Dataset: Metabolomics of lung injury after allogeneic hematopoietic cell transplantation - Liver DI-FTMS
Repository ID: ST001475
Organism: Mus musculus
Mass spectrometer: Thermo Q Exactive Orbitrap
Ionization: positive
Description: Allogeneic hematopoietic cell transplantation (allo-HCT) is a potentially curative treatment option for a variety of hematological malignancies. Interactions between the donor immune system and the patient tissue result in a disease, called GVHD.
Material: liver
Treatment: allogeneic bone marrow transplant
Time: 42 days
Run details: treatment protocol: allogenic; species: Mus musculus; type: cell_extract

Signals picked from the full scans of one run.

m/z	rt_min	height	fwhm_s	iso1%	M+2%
823.627	8.25	6.0e5	97	-	-
825.760	8.25	5.2e5	124	-	-
793.624	8.34	1.3e6	91	-	-
861.774	8.34	6.3e5	151	-	-
950.810	8.43	9.9e5	161	-	-
929.763	8.43	5.7e5	75	-	-
850.775	8.52	5.2e6	199	-	-
899.878	8.52	1.2e6	108	79	-
921.773	8.61	4.7e6	32	-	-
894.754	8.61	4.2e6	161	-	-
795.631	8.61	1.1e6	177	-	-
952.820	8.61	6.1e5	91	-	-
938.764	8.61	6.1e5	65	-	-
476.307	8.61	5.7e5	86	-	-
837.619	8.61	5.6e5	48	-	-
910.841	8.70	1.6e6	188	-	-
879.740	8.70	1.3e6	59	-	-
903.816	8.79	6.2e6	161	-	-
906.839	8.79	6.3e5	43	-	-
907.834	8.88	2.0e6	183	-	-
908.781	8.88	9.2e5	43	-	-
849.773	8.97	8.2e6	38	-	-
852.783	8.97	3.9e6	75	-	-
816.621	8.97	1.8e6	161	-	-
903.746	8.97	5.9e5	91	-	-
831.776	8.97	5.0e5	43	-	-
735.573	9.06	1.6e6	113	-	-
820.739	9.06	1.5e6	54	-	-
929.835	9.06	1.5e6	65	-	-
792.553	9.06	1.2e6	65	-	-
899.877	9.06	1.2e6	54	-	-
872.851	9.06	5.8e5	48	-	-
774.557	9.06	4.8e5	54	-	-
889.803	9.15	7.6e5	54	-	-
932.854	9.15	7.2e5	38	-	-
933.794	9.24	6.4e5	97	-	-
944.864	9.24	5.8e5	65	-	-
900.881	9.42	1.0e6	59	-	-
831.573	9.42	6.3e5	48	-	-
849.772	9.51	8.0e6	43	-	-
